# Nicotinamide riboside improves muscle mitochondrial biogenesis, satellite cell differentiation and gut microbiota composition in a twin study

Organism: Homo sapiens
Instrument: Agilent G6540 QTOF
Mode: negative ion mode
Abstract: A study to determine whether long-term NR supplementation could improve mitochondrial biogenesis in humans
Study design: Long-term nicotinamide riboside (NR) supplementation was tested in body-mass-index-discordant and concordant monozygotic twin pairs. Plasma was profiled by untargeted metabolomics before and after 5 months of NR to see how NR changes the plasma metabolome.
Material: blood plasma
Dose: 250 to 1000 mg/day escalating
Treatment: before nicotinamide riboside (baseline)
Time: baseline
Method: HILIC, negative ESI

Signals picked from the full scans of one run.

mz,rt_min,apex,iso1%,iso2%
364.991,1.17,1.2e3,-,-
696.999,1.18,1.3e3,-,-
510.252,1.18,1.3e3,-,-
284.992,1.18,1.2e3,-,-
666.991,1.18,1.1e3,-,-
252.988,1.18,1.0e3,-,-
360.990,1.18,1.0e3,-,-
727.013,1.19,1.3e3,-,-
240.989,1.19,1.3e3,-,-
316.989,1.19,1.2e3,-,-
765.003,1.19,1.0e3,-,-
718.998,1.20,9.7e2,-,-
693.008,1.21,9.8e2,-,-
743.003,1.22,1.2e3,-,-
338.997,1.23,1.1e3,-,-
500.995,1.24,1.6e3,-,-
656.318,1.24,1.4e3,-,-
717.004,1.24,1.2e3,-,-
516.993,1.25,1.6e3,-,-
406.991,1.25,1.6e3,-,-
274.991,1.25,1.4e3,-,-
1091.719,1.26,1.6e3,58,-
508.339,1.26,1.0e3,-,-
797.008,1.26,1.0e3,-,-
533.000,1.27,1.5e3,-,-
581.004,1.27,1.3e3,-,-
526.990,1.27,1.3e3,-,-
304.991,1.27,1.2e3,-,-
260.996,1.27,9.9e2,-,-
648.999,1.28,1.3e3,-,-
659.001,1.28,1.3e3,-,-
644.999,1.28,1.3e3,-,-
653.004,1.28,1.2e3,-,-
506.322,1.28,1.1e3,-,-
362.995,1.28,1.0e3,-,-
240.993,1.28,9.7e2,-,-
556.312,1.29,1.5e3,-,-
563.000,1.29,1.4e3,-,-
370.997,1.29,1.3e3,-,-
316.992,1.29,1.2e3,-,-
230.989,1.30,1.5e3,-,-
442.992,1.30,1.4e3,-,-
582.996,1.30,1.4e3,-,-
466.993,1.30,1.4e3,-,-
296.996,1.30,1.3e3,-,-
461.000,1.30,1.0e3,-,-
845.005,1.30,1.0e3,-,-
849.003,1.30,1.0e3,-,-
567.002,1.31,1.4e3,-,-
366.995,1.31,1.4e3,-,-
542.998,1.31,1.0e3,-,-
924.996,1.31,9.8e2,-,-
727.003,1.31,9.8e2,-,-
647.000,1.32,1.3e3,-,-
513.002,1.32,1.2e3,-,-
290.998,1.32,1.2e3,-,-
504.308,1.33,1.4e3,-,-
330.988,1.33,1.4e3,-,-
466.996,1.35,1.5e3,-,-
1554.998,1.35,1.5e3,84,51
540.997,1.35,1.4e3,-,-
594.997,1.35,1.4e3,-,-
663.003,1.35,1.4e3,-,-
462.997,1.35,1.3e3,-,-
678.996,1.35,1.2e3,-,-
278.989,1.35,9.9e2,-,-
1530.997,1.36,1.5e3,92,-
352.994,1.36,1.3e3,-,-
829.013,1.36,1.1e3,-,-
250.995,1.36,1.1e3,-,-
304.991,1.36,1.0e3,-,-
500.989,1.37,1.5e3,-,-
420.995,1.37,1.3e3,-,-
312.992,1.37,1.3e3,-,-
1103.645,1.37,1.1e3,-,-
252.989,1.37,1.1e3,-,-
282.997,1.37,1.1e3,-,-
516.997,1.38,1.6e3,-,-
566.992,1.38,1.2e3,-,-
596.357,1.39,1.4e3,-,-
330.995,1.39,1.2e3,-,-
449.253,1.39,1.1e3,-,-
723.003,1.39,1.1e3,-,-
368.988,1.40,1.3e3,-,-
777.006,1.40,1.1e3,-,-
370.992,1.41,1.2e3,-,-
825.004,1.41,1.0e3,-,-
508.994,1.42,1.4e3,-,-
288.995,1.42,1.3e3,-,-
797.003,1.42,1.1e3,-,-
913.000,1.42,1.1e3,-,-
292.988,1.42,1.1e3,-,-
498.997,1.43,1.5e3,-,-
493.000,1.43,1.4e3,-,-
638.998,1.43,1.2e3,-,-
360.994,1.43,1.2e3,-,-
823.008,1.43,1.1e3,-,-
567.000,1.44,1.4e3,-,-
250.994,1.44,1.3e3,-,-
576.996,1.44,1.2e3,-,-
